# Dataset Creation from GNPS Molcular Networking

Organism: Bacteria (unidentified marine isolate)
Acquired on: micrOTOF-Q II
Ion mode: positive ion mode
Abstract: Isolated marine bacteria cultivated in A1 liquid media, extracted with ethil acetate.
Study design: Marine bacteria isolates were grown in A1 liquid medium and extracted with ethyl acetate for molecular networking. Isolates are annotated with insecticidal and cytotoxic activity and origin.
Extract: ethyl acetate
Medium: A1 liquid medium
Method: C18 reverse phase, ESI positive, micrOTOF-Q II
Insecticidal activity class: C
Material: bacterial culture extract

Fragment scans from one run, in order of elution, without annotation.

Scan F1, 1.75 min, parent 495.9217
mz | Relative intensity %
----- | -----
472.9018 | 100
360.9127 | 96
428.8882 | 91
324.8862 | 77
394.8927 | 66
306.8889 | 47
478.8831 | 42
289.9564 | 41
375.0590 | 41
380.9870 | 41
412.8800 | 41
317.1351 | 39
345.6775 | 39
298.8795 | 35

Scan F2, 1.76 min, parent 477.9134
mz | Relative intensity %
----- | -----
378.9262 | 100
324.8905 | 79
472.8977 | 66
360.9088 | 37
362.9495 | 34
383.9222 | 29
396.9441 | 28
116.9910 | 26
415.1146 | 26
418.0523 | 25
435.0154 | 25
301.0197 | 22
136.9160 | 22
345.2158 | 21

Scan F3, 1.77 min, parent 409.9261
mz | Relative intensity %
----- | -----
256.8987 | 100
292.9190 | 61
350.8869 | 58
326.9070 | 55
276.9520 | 50
344.9390 | 48
369.2139 | 48
102.9431 | 47
315.9344 | 47
261.0305 | 46
271.0636 | 44
387.0897 | 41
274.9227 | 40
310.1385 | 40

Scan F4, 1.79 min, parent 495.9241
mz | Relative intensity %
----- | -----
472.8957 | 100
428.8897 | 84
378.8969 | 78
394.9063 | 59
453.8993 | 56
401.9247 | 49
115.9932 | 46
266.8908 | 39
418.8780 | 39
400.9876 | 36
377.8831 | 36
424.9435 | 36
395.9753 | 35
451.9207 | 35

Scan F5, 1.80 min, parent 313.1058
mz | Relative intensity %
----- | -----
123.0767 | 100
267.0806 | 71
285.1654 | 57
269.8815 | 43
266.8797 | 36
311.2211 | 34
291.1732 | 28
311.0136 | 24
272.9994 | 22
286.0154 | 17

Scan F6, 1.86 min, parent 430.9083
mz | Relative intensity %
----- | -----
429.2942 | 100
292.9423 | 43
316.8565 | 40
294.9803 | 39
315.1724 | 36
400.9148 | 32
427.3147 | 28
318.6556 | 22
427.0490 | 9

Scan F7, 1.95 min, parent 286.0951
mz | Relative intensity %
----- | -----
286.0919 | 100
268.0803 | 36
126.0474 | 17
108.0497 | 13
124.0438 | 12
269.0868 | 12
110.0584 | 10
284.1361 | 7
109.0439 | 6
143.0721 | 5
104.0463 | 5
123.0541 | 5
112.0563 | 4
122.0504 | 4

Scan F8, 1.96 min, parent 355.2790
mz | Relative intensity %
----- | -----
355.2813 | 100
270.0881 | 6
285.0774 | 6
308.1184 | 6
140.0837 | 5
338.2598 | 5
264.8545 | 4
138.0562 | 4
254.1036 | 4
336.1093 | 4
351.1839 | 4
203.0465 | 4
318.0923 | 4
325.1135 | 4

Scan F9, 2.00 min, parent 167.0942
mz | Relative intensity %
----- | -----
122.0697 | 100
107.0667 | 21
108.0814 | 16
110.0811 | 16
123.0624 | 15
124.0981 | 15
147.0857 | 15
165.1013 | 14
150.0823 | 14
130.0429 | 12
136.0415 | 11
148.0703 | 11
104.0441 | 11
118.0617 | 11

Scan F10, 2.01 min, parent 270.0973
mz | Relative intensity %
----- | -----
270.0951 | 100
108.0441 | 38
136.0605 | 14
126.0539 | 7
109.0525 | 5
137.0491 | 3
119.0375 | 3
268.1037 | 3
110.0563 | 2

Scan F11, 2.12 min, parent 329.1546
mz | Relative intensity %
----- | -----
329.1530 | 100
110.0643 | 14
109.0719 | 10
123.0826 | 10
108.0423 | 10
311.1501 | 8
150.0719 | 7
327.1078 | 6
97.0230 | 5
312.1599 | 4
106.0501 | 4
122.0675 | 4
310.1134 | 4
267.1646 | 3

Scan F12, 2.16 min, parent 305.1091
mz | Relative intensity %
----- | -----
305.1058 | 100
277.1135 | 29
110.0641 | 10
278.1100 | 9
108.0455 | 9
303.1519 | 8
122.0684 | 7
107.0574 | 6
112.0320 | 5
290.1312 | 4
123.0774 | 4
288.1023 | 4
273.1102 | 4
129.0537 | 3

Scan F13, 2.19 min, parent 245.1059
mz | Relative intensity %
----- | -----
125.0669 | 100
181.0966 | 27
113.0331 | 23
98.0535 | 16
126.0724 | 10
114.0498 | 9
130.0592 | 6
182.0949 | 5
103.0535 | 5
137.0578 | 4
105.0612 | 3
183.0515 | 3

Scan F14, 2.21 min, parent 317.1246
mz | Relative intensity %
----- | -----
315.1563 | 100
287.1256 | 28
130.0647 | 27
135.0635 | 23
299.1151 | 23
301.1110 | 21
297.1434 | 19
300.1101 | 19
158.0716 | 17
281.1435 | 16
133.0741 | 15
93.0579 | 14
111.0603 | 14
169.1069 | 14

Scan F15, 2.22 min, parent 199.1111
mz | Relative intensity %
----- | -----
97.0276 | 100
153.0989 | 84
119.0585 | 56
145.0732 | 40
94.0576 | 39
140.0405 | 38
125.0601 | 37
123.0725 | 32
93.0362 | 31
133.0919 | 28
124.0295 | 27
131.9745 | 26
121.0806 | 24
100.0722 | 22

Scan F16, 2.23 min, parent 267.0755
mz | Relative intensity %
----- | -----
136.0592 | 100
119.0319 | 40
108.0406 | 11
109.0474 | 8
107.0465 | 8
137.0487 | 7
94.0360 | 5
122.0609 | 4
265.1041 | 3

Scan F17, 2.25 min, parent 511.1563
mz | Relative intensity %
----- | -----
268.1007 | 100
136.0618 | 48
267.0757 | 40
270.0953 | 23
110.0619 | 6
269.0970 | 6
108.0484 | 5
119.0327 | 3

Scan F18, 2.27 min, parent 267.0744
mz | Relative intensity %
----- | -----
136.0623 | 100
119.0339 | 74
108.0392 | 22
137.0525 | 18
107.0455 | 6
110.0442 | 6
94.0298 | 6
265.1230 | 6
115.0331 | 5
112.0342 | 5
95.0811 | 5
96.0505 | 5
121.0483 | 5
97.0455 | 4

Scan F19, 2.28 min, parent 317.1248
mz | Relative intensity %
----- | -----
130.0646 | 100
315.1461 | 43
136.0692 | 32
108.0401 | 31
297.1280 | 31
118.0656 | 28
158.0646 | 20
141.0594 | 19
159.0634 | 18
115.0588 | 18
191.9687 | 16
272.0819 | 15
114.0603 | 15
105.0631 | 14

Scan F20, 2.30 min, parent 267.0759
mz | Relative intensity %
----- | -----
136.0591 | 100
137.0472 | 46
108.0440 | 44
109.0475 | 37
94.0361 | 29
267.0792 | 22
119.0303 | 21
92.0182 | 17
110.0526 | 17
115.0345 | 12
97.0027 | 10
117.0396 | 9
103.0465 | 8
125.0953 | 8

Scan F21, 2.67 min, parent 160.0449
mz | Relative intensity %
----- | -----
128.0180 | 100
129.0202 | 62
114.0047 | 32
130.0645 | 24
136.0416 | 22
100.0195 | 15
100.0948 | 5

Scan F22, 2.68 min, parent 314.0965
mz | Relative intensity %
----- | -----
97.0231 | 100
136.0606 | 43
312.1272 | 30
294.1112 | 29
297.0848 | 26
296.0938 | 19
278.0708 | 19
108.0507 | 16
134.0554 | 15
282.0977 | 15
295.0573 | 15
150.0930 | 13
109.0306 | 12
123.0716 | 12

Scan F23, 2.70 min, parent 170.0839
mz | Relative intensity %
----- | -----
134.0637 | 100
94.0613 | 61
106.0637 | 45
152.0768 | 33
109.0515 | 27
107.0627 | 19
129.0532 | 19
159.0624 | 17
96.0785 | 15
105.0504 | 15
93.0527 | 14
108.0263 | 14
135.0620 | 14
153.0698 | 10

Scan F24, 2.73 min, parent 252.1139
mz | Relative intensity %
----- | -----
136.0629 | 100
119.0338 | 96
137.0436 | 29
109.0441 | 24
110.0534 | 19
92.0163 | 14
112.0365 | 9
120.0423 | 9
117.0518 | 8
94.0455 | 8
113.9610 | 6
133.9668 | 5
95.0590 | 5
148.0751 | 5

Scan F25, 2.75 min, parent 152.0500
mz | Relative intensity %
----- | -----
108.0736 | 100
118.0578 | 62
136.0702 | 59
97.0036 | 42
93.0279 | 40
110.0436 | 33
91.0525 | 32
133.0687 | 30
112.0322 | 28
109.0444 | 27
112.1394 | 15
126.0388 | 13
94.0241 | 6

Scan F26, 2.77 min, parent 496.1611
mz | Relative intensity %
----- | -----
136.0601 | 100
268.1012 | 92
269.1038 | 16
137.0575 | 7
119.0275 | 4
123.0611 | 3

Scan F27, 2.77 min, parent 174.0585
mz | Relative intensity %
----- | -----
102.0438 | 100
103.0533 | 61
130.0567 | 45
126.0275 | 35
129.0271 | 33
91.0461 | 31
98.0610 | 26
97.0583 | 26
114.0279 | 26
92.9016 | 25
131.0588 | 21
104.0659 | 21
116.0477 | 21
92.0512 | 16

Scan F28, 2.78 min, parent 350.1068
mz | Relative intensity %
----- | -----
172.0574 | 100
270.0182 | 37
101.0943 | 36
218.0552 | 32
263.0789 | 32
279.1707 | 30
297.1475 | 30
110.0554 | 27
294.1280 | 27
93.1313 | 26
105.0319 | 25
176.0518 | 25
268.0791 | 25
121.0800 | 24

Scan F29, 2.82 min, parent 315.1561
mz | Relative intensity %
----- | -----
315.1533 | 100
123.0851 | 10
297.1354 | 5
108.0690 | 4
113.0492 | 4
97.0265 | 4
296.1246 | 3
139.1209 | 3
298.1422 | 3
151.0832 | 3
121.0880 | 3
281.1497 | 3
313.1250 | 3
299.1939 | 3

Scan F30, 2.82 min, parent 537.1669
mz | Relative intensity %
----- | -----
137.0466 | 100
268.1049 | 82
136.0618 | 59
312.1230 | 34
269.0967 | 27
267.0716 | 26
294.1248 | 18
291.0652 | 15
296.0948 | 14
423.1051 | 14
290.1083 | 12
278.0982 | 12
279.0755 | 12
292.1191 | 10

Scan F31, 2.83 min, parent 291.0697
mz | Relative intensity %
----- | -----
272.0890 | 100
257.0264 | 82
108.0444 | 74
275.0950 | 71
107.0822 | 65
271.1142 | 65
123.0333 | 61
128.1038 | 61
130.0676 | 61
113.0246 | 58
275.0193 | 58
114.0856 | 56
191.9644 | 52
110.0650 | 50

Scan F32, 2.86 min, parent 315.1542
mz | Relative intensity %
----- | -----
315.1541 | 100
123.0899 | 15
297.1396 | 7
130.0641 | 5
139.1143 | 4
313.1060 | 4
299.0918 | 4
281.1420 | 4
298.1337 | 3
296.1158 | 2
124.1019 | 2
109.0673 | 2
97.0270 | 2
97.0627 | 2

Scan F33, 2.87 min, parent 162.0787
mz | Relative intensity %
----- | -----
105.0721 | 100
109.0243 | 35
118.0554 | 34
103.0483 | 30
104.0433 | 28
162.0809 | 20
91.0311 | 14

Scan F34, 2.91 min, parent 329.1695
mz | Relative intensity %
----- | -----
329.1648 | 100
311.1534 | 15
312.1284 | 8
309.1528 | 7
283.1578 | 7
155.0755 | 6
267.1733 | 6
110.0983 | 5
114.0595 | 5
109.0672 | 5
120.0717 | 4
310.1555 | 4
110.0442 | 4
123.1326 | 4

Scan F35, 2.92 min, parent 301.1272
mz | Relative intensity %
----- | -----
301.1269 | 100
130.0601 | 34
283.1300 | 28
273.1378 | 27
288.0805 | 19
299.0861 | 17
281.0762 | 17
91.0559 | 15
95.0551 | 15
124.1023 | 14
104.0554 | 13
127.0865 | 13
270.0624 | 13
100.0664 | 13

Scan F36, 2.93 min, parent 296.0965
mz | Relative intensity %
----- | -----
278.0874 | 100
294.1160 | 84
296.0937 | 67
279.0891 | 22
110.0330 | 19
123.0847 | 17
277.1114 | 17
260.1001 | 15
149.0405 | 13
106.0640 | 12
124.0327 | 12
110.0905 | 12
261.0804 | 11
256.0408 | 10

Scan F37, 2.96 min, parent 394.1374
mz | Relative intensity %
----- | -----
262.0919 | 100
394.1413 | 68
263.0917 | 15
186.0771 | 7
376.1357 | 7
130.0760 | 6
392.1391 | 6
144.9478 | 5
302.0931 | 4
329.0741 | 4
214.0715 | 3
379.1445 | 3
377.1162 | 3
361.1004 | 3

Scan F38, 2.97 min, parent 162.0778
mz | Relative intensity %
----- | -----
105.0673 | 100
91.0227 | 49
121.0511 | 45
108.0395 | 39
103.0529 | 35
109.0393 | 30
93.0286 | 22
135.0591 | 22
120.0294 | 19
152.0311 | 19
104.0481 | 19
119.0291 | 17

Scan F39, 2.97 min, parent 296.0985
mz | Relative intensity %
----- | -----
294.1168 | 100
278.0928 | 56
279.1124 | 38
97.0525 | 24
280.1057 | 23
247.0286 | 18
251.0998 | 15
122.0554 | 15
150.0815 | 14
292.1281 | 14
121.9852 | 14
138.9889 | 14
158.0619 | 14
96.0385 | 13

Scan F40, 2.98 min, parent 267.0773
mz | Relative intensity %
----- | -----
136.0639 | 100
267.0808 | 64
119.0335 | 57
110.0461 | 27
108.0709 | 26
94.0339 | 21
124.0486 | 21
265.0789 | 21
109.0532 | 20
137.0506 | 18
123.0555 | 16
107.0563 | 16
95.0445 | 15
125.9622 | 14

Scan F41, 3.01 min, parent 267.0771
mz | Relative intensity %
----- | -----
267.0786 | 100
136.0585 | 96
110.0316 | 68
208.7913 | 60
124.0735 | 41
107.0468 | 39
106.0684 | 19
109.9614 | 17
137.0569 | 17
111.0581 | 17
142.0621 | 17
150.0697 | 15
113.0312 | 14
108.0476 | 10

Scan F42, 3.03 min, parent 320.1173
mz | Relative intensity %
----- | -----
320.1194 | 100
130.0617 | 47
158.0584 | 30
302.1007 | 27
303.1041 | 12
164.0849 | 11
287.1496 | 7
318.1138 | 7
104.0438 | 6
184.0299 | 6
291.0935 | 6
131.0626 | 5
103.0605 | 5
300.1593 | 5

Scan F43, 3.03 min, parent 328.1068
mz | Relative intensity %
----- | -----
328.1110 | 100
150.0726 | 90
310.0997 | 78
97.0348 | 36
264.0996 | 35
108.0491 | 31
311.0840 | 23
308.1259 | 20
110.0760 | 19
109.0961 | 19
95.0536 | 19
294.1328 | 19
311.1540 | 19
114.1069 | 18

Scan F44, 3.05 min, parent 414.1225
mz | Relative intensity %
----- | -----
282.0814 | 100
267.0791 | 62
264.0756 | 42
110.0688 | 13
268.0879 | 11
283.0859 | 11
269.0840 | 8
134.0716 | 7
280.1146 | 7
394.1534 | 7
412.1620 | 7
319.0724 | 6
138.0769 | 6
396.2050 | 6

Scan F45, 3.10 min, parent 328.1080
mz | Relative intensity %
----- | -----
310.0901 | 100
97.0264 | 37
123.0652 | 24
326.1449 | 22
311.1485 | 18
309.1490 | 17
109.0717 | 15
110.0364 | 15
293.0969 | 14
121.0474 | 13
262.0889 | 12
296.1170 | 11
94.0322 | 10
283.1086 | 9

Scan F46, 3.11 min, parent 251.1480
mz | Relative intensity %
----- | -----
110.0678 | 100
108.0460 | 23
130.0632 | 19
144.0428 | 13
93.0418 | 12
113.0323 | 12
127.0500 | 10
119.0613 | 10
109.0320 | 8
94.0425 | 7
107.0498 | 6
118.0665 | 5
103.0496 | 5
136.0702 | 5

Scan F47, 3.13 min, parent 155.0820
mz | Relative intensity %
----- | -----
155.0786 | 100
127.0847 | 98
107.0538 | 32
108.0601 | 31
95.0537 | 26
111.0805 | 25
96.0425 | 24
138.0666 | 24
99.0833 | 23
100.0890 | 23
136.0698 | 23
128.0879 | 22
119.0593 | 20
109.0421 | 16

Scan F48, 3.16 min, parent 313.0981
mz | Relative intensity %
----- | -----
108.0778 | 100
281.0856 | 75
290.0116 | 75
122.0751 | 69
208.0548 | 66
158.0669 | 61
267.1138 | 60
137.0378 | 57
271.9989 | 57
95.0856 | 56
273.0194 | 54
123.0671 | 53
125.0149 | 53
136.9671 | 53

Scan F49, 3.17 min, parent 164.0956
mz | Relative intensity %
----- | -----
121.0461 | 100
164.0937 | 93
105.0640 | 90
120.0413 | 72
94.0362 | 50
108.0408 | 49
93.0261 | 40
122.0491 | 37
107.0347 | 34
109.0555 | 25
119.0269 | 21
95.0286 | 20
149.0668 | 18
96.0518 | 15

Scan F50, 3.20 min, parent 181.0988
mz | Relative intensity %
----- | -----
110.0543 | 100
117.0584 | 40
96.0410 | 35
122.0574 | 31
104.0577 | 30
94.0770 | 25
103.0509 | 24
113.9648 | 22
94.9982 | 22
93.0546 | 21
111.0571 | 20
99.0028 | 15
118.9561 | 14
133.0538 | 14

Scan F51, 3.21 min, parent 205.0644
mz | Relative intensity %
----- | -----
96.0406 | 100
97.0414 | 16
130.0640 | 16
108.0575 | 15
131.0559 | 14
126.0897 | 8
110.0329 | 8
154.0584 | 7
119.0606 | 7
148.0582 | 7
98.0586 | 7
100.0482 | 6
95.0800 | 6
115.0534 | 6

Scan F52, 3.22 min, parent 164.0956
mz | Relative intensity %
----- | -----
121.0485 | 100
164.0928 | 56
120.0397 | 54
105.0642 | 48
94.0393 | 45
123.0653 | 32
122.0558 | 29
108.0425 | 28
119.0293 | 27
107.0304 | 18
95.0455 | 17
109.0486 | 17
93.0324 | 15
149.0643 | 14

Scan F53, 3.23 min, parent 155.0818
mz | Relative intensity %
----- | -----
127.0845 | 100
99.0863 | 74
155.0834 | 61
108.0680 | 54
96.0372 | 35
112.0673 | 34
128.0856 | 32
110.0785 | 32
97.0205 | 30
98.0564 | 26
110.0213 | 25
136.0716 | 24
100.0892 | 18

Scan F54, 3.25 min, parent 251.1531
mz | Relative intensity %
----- | -----
110.0698 | 100
93.0424 | 18
108.0481 | 10
111.0682 | 9
95.0525 | 8
113.0316 | 7
107.0492 | 3

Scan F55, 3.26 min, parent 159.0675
mz | Relative intensity %
----- | -----
130.0634 | 100
117.0608 | 96
126.0319 | 95
115.0510 | 80
102.0400 | 68
132.0743 | 55
116.0579 | 49
99.0535 | 39
103.0623 | 38
107.0135 | 38
143.0628 | 37
116.0130 | 31
105.0289 | 28
119.0561 | 24

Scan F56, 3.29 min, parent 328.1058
mz | Relative intensity %
----- | -----
150.0768 | 100
328.1056 | 68
310.0973 | 62
97.0243 | 48
94.0344 | 20
311.1033 | 14
123.0687 | 14
151.0823 | 10
312.0951 | 9
264.0958 | 8
326.1405 | 8
308.1181 | 7
262.0924 | 6
294.1168 | 6

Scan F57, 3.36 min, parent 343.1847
mz | Relative intensity %
----- | -----
343.1868 | 100
317.0287 | 44
299.0132 | 18
341.1326 | 15
327.1579 | 13
325.1618 | 12
123.0931 | 9
340.0491 | 8
120.0389 | 8
324.1117 | 8
341.2632 | 7
105.0417 | 7
307.1775 | 7
100.1278 | 7

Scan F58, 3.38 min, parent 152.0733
mz | Relative intensity %
----- | -----
110.0617 | 100
123.0873 | 66
105.0538 | 58
124.0568 | 51
119.0186 | 47
96.0579 | 44
134.0972 | 38

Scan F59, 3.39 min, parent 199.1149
mz | Relative intensity %
----- | -----
130.0611 | 100
119.0583 | 72
96.0744 | 45
107.0618 | 42
98.0579 | 42
122.0558 | 39
108.0340 | 36
103.0494 | 35
97.0725 | 30
99.0183 | 29
94.0607 | 28
80.0004 | 27
183.0882 | 26
143.0647 | 24

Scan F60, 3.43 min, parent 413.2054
mz | Relative intensity %
----- | -----
267.0809 | 100
395.1854 | 70
396.1909 | 44
110.0679 | 40
282.0820 | 37
150.0954 | 30
365.2135 | 23
255.0943 | 22
111.0673 | 19
268.0815 | 19
269.0317 | 19
136.0740 | 18
108.0384 | 17
113.0359 | 17

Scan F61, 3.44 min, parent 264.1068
mz | Relative intensity %
----- | -----
264.1060 | 100
107.0401 | 18
124.1069 | 15
108.0352 | 14
151.0751 | 14
134.0600 | 13
149.0676 | 12
120.0246 | 12
152.0240 | 12
110.0734 | 11
136.0744 | 10
135.0746 | 10
148.0688 | 10
123.0757 | 9

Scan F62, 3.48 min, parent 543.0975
mz | Relative intensity %
----- | -----
302.1089 | 100
297.1202 | 57
543.1030 | 38
299.1018 | 37
298.1208 | 32
300.0940 | 27
296.0970 | 25
317.0226 | 24
301.1579 | 21
283.1149 | 19
340.0264 | 17
312.0768 | 17
282.1219 | 14
267.0800 | 13

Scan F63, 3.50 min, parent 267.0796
mz | Relative intensity %
----- | -----
126.0435 | 100
113.0868 | 92
130.0813 | 90
265.1362 | 86
152.0669 | 85
108.0384 | 81
102.0746 | 75
105.0701 | 73
124.0327 | 69
109.0617 | 66
150.1229 | 63
100.0694 | 58
107.0551 | 37
110.0579 | 19

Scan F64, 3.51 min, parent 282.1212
mz | Relative intensity %
----- | -----
150.0793 | 100
123.0723 | 70
111.0441 | 42
94.0426 | 41
114.0247 | 41
265.1034 | 40
108.0411 | 39
95.0285 | 34
124.0414 | 34
211.9353 | 34
110.0449 | 33
134.0491 | 32
100.0695 | 31
106.0330 | 31

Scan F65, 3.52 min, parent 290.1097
mz | Relative intensity %
----- | -----
130.0608 | 100
113.0296 | 91
274.0949 | 24
137.0487 | 23
144.0474 | 23
271.0545 | 22
131.0461 | 22
165.0406 | 20
108.0555 | 18
123.0807 | 18
159.0928 | 18
122.0743 | 18
116.0296 | 16
95.0749 | 15

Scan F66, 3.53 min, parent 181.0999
mz | Relative intensity %
----- | -----
110.0634 | 100
125.0747 | 61
120.0748 | 58
122.0658 | 48
94.0488 | 28
133.0487 | 27
124.1185 | 27
126.0737 | 24
105.0681 | 21
136.9963 | 10
111.9960 | 8

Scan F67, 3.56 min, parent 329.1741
mz | Relative intensity %
----- | -----
311.1528 | 100
109.0748 | 85
327.0951 | 62
113.0403 | 54
310.1179 | 43
327.2208 | 41
110.0905 | 37
136.0769 | 36
149.0673 | 35
185.1275 | 34
123.0893 | 34
145.0444 | 32
183.1447 | 32
144.0441 | 29

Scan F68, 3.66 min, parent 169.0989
mz | Relative intensity %
----- | -----
98.0522 | 100
108.0531 | 70
96.0647 | 62
106.0597 | 53
107.0835 | 49
138.0494 | 45
122.0515 | 38
150.0918 | 37
167.1192 | 36
104.0531 | 34
125.0718 | 31
113.1144 | 24
120.0666 | 21
112.1130 | 16

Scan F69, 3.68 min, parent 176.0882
mz | Relative intensity %
----- | -----
130.0610 | 100
133.0771 | 35
106.0448 | 27
103.0490 | 25
97.0438 | 22
93.0481 | 19
117.0385 | 19
91.0191 | 18
102.0418 | 18
121.0681 | 17
104.0463 | 17
96.0574 | 16
101.0015 | 15
146.0937 | 15

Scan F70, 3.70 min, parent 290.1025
mz | Relative intensity %
----- | -----
130.0624 | 100
290.0981 | 25
159.0683 | 19
158.0621 | 18
160.0689 | 7
273.1361 | 6
103.0432 | 5
113.0298 | 5
110.0497 | 4
131.0710 | 4
109.0536 | 3

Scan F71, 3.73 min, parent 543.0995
mz | Relative intensity %
----- | -----
543.1023 | 100
317.0246 | 54
297.1364 | 36
302.1078 | 29
298.1234 | 26
267.0711 | 24
301.1523 | 23
300.0965 | 21
318.0241 | 20
340.0353 | 17
296.0881 | 15
442.0571 | 14
425.0499 | 13
299.0115 | 12

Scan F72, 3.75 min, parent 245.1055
mz | Relative intensity %
----- | -----
125.0697 | 100
181.0990 | 31
98.0577 | 10
126.0693 | 7
108.0782 | 4
182.1004 | 4
153.1015 | 3

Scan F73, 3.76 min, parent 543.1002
mz | Relative intensity %
----- | -----
543.0992 | 100
317.0227 | 48
298.1223 | 38
340.0396 | 32
297.1344 | 27
301.1232 | 25
302.1054 | 23
299.1136 | 19
479.1061 | 18
300.1057 | 17
319.0339 | 9
318.0292 | 9
443.0702 | 7
444.0461 | 7

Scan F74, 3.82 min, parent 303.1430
mz | Relative intensity %
----- | -----
303.1430 | 100
285.1382 | 16
130.0674 | 14
301.1292 | 11
289.0991 | 8
107.0429 | 7
125.0732 | 7
159.0621 | 7
267.1175 | 7
104.0500 | 6
284.0879 | 6
158.0583 | 6
101.0734 | 6
269.1001 | 6

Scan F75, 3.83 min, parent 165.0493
mz | Relative intensity %
----- | -----
105.0690 | 100
120.0748 | 55
103.0488 | 43
148.0930 | 29
121.0551 | 24
104.0615 | 24
125.0387 | 23
108.0741 | 17
107.0799 | 17
118.0576 | 15
59.0156 | 12
119.0614 | 10
140.0924 | 10
148.8946 | 7

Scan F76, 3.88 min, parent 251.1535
mz | Relative intensity %
----- | -----
107.0487 | 100
113.0276 | 22
123.0793 | 14
108.0478 | 11
122.0724 | 9
110.0681 | 9
251.1526 | 7
144.0521 | 7
112.0178 | 6
126.0350 | 6
124.0847 | 4
106.0585 | 4
96.0495 | 3
99.0230 | 3

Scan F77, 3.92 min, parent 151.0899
mz | Relative intensity %
----- | -----
107.0499 | 100
119.0563 | 66
109.0715 | 46
95.0526 | 35

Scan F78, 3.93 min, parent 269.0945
mz | Relative intensity %
----- | -----
267.1339 | 100
98.0589 | 95
121.0670 | 84
124.0724 | 81
143.0745 | 81
109.0619 | 71
104.0553 | 60
103.0518 | 56
122.0557 | 56
136.0207 | 56
94.0335 | 55
138.0706 | 55
110.0592 | 53
120.0517 | 52

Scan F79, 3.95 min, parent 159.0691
mz | Relative intensity %
----- | -----
130.0624 | 100
103.0505 | 54
102.0459 | 34
114.0868 | 29
115.0522 | 26
143.0634 | 13
132.0850 | 12
129.0470 | 12
120.0544 | 11
100.0622 | 11
123.0081 | 10
97.0056 | 9
97.9988 | 8
128.0495 | 8

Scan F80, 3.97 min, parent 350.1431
mz | Relative intensity %
----- | -----
348.1458 | 100
130.0636 | 76
316.1346 | 58
160.0622 | 51
121.0597 | 49
218.0804 | 47
318.0821 | 47
103.0573 | 43
110.0254 | 41
119.0653 | 40
200.1066 | 40
251.9905 | 37
109.0485 | 36
319.0873 | 36

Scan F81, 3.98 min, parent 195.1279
mz | Relative intensity %
----- | -----
100.0728 | 100
136.0744 | 40
98.0736 | 33
94.0695 | 25
124.0701 | 20
148.0050 | 20
122.0606 | 18
93.0586 | 17
107.0466 | 16
134.0577 | 14
135.0930 | 13
130.0561 | 11
133.0539 | 10
105.9857 | 9

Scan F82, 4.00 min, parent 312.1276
mz | Relative intensity %
----- | -----
312.1272 | 100
293.1671 | 19
294.1573 | 17
292.1127 | 15
113.0275 | 14
107.0438 | 12
310.1167 | 11
105.0670 | 9
277.1497 | 8
179.9622 | 8
139.1299 | 8
100.0736 | 8
119.0703 | 7
137.1065 | 7

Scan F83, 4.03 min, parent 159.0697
mz | Relative intensity %
----- | -----
130.0645 | 100
103.0507 | 90
102.0448 | 36
128.0480 | 24
159.0683 | 14
129.0527 | 14
112.0312 | 12
115.0495 | 9
125.0602 | 7
131.0151 | 7
132.0688 | 6
131.0638 | 6
100.0741 | 6
104.0544 | 5

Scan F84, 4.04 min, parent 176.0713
mz | Relative intensity %
----- | -----
130.0637 | 100
103.0504 | 55
100.0727 | 40
102.0398 | 13
105.0585 | 11
131.0656 | 9
104.0601 | 8
93.0555 | 7
118.0583 | 7
133.0718 | 7
158.0618 | 6
107.0488 | 4
120.0704 | 4
132.0440 | 4

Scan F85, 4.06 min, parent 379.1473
mz | Relative intensity %
----- | -----
379.1493 | 100
361.1440 | 16
377.1660 | 13
349.1192 | 11
346.1424 | 9
359.1714 | 8
298.0780 | 8
94.0334 | 8
316.1024 | 7
348.3351 | 7
120.0433 | 7
136.0809 | 7
360.1545 | 7
159.0569 | 7

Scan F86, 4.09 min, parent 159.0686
mz | Relative intensity %
----- | -----
130.0634 | 100
103.0502 | 76
102.0427 | 30
131.0666 | 22
159.0696 | 10
104.0560 | 10
112.0234 | 7
129.0524 | 6
105.0616 | 5
120.0586 | 5

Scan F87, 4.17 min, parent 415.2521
mz | Relative intensity %
----- | -----
413.1999 | 100
395.1808 | 25
309.1063 | 16
154.0923 | 15
278.0923 | 14
376.0550 | 14
368.1786 | 13
110.0516 | 13
124.0752 | 13
349.1293 | 13
98.0754 | 12
122.0657 | 11
350.2466 | 11
397.1890 | 11

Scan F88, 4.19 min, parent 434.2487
mz | Relative intensity %
----- | -----
434.2474 | 100
263.1617 | 12
154.0837 | 9
110.0615 | 6
276.0401 | 6
400.1320 | 6
261.0891 | 5
149.0752 | 5
414.1803 | 5
155.0893 | 5
290.1564 | 5
415.1670 | 5
94.0577 | 4
108.0717 | 4

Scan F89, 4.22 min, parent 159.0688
mz | Relative intensity %
----- | -----
130.0637 | 100
103.0529 | 47
102.0434 | 23
129.0487 | 9
131.0678 | 9
128.0491 | 6
120.0552 | 6
112.0200 | 4

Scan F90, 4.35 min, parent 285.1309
mz | Relative intensity %
----- | -----
285.1319 | 100
110.0683 | 54
130.0633 | 30
120.0788 | 15
103.0552 | 14
268.1138 | 10
93.0426 | 7
257.1381 | 5
104.0633 | 4
105.0629 | 3
129.0570 | 3
159.0736 | 3
121.0276 | 3
112.0740 | 3

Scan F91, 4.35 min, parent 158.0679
mz | Relative intensity %
----- | -----
130.0636 | 100
103.0512 | 43
102.0435 | 35
131.0664 | 8
129.0526 | 7
128.0478 | 7
158.0646 | 4
120.0465 | 3
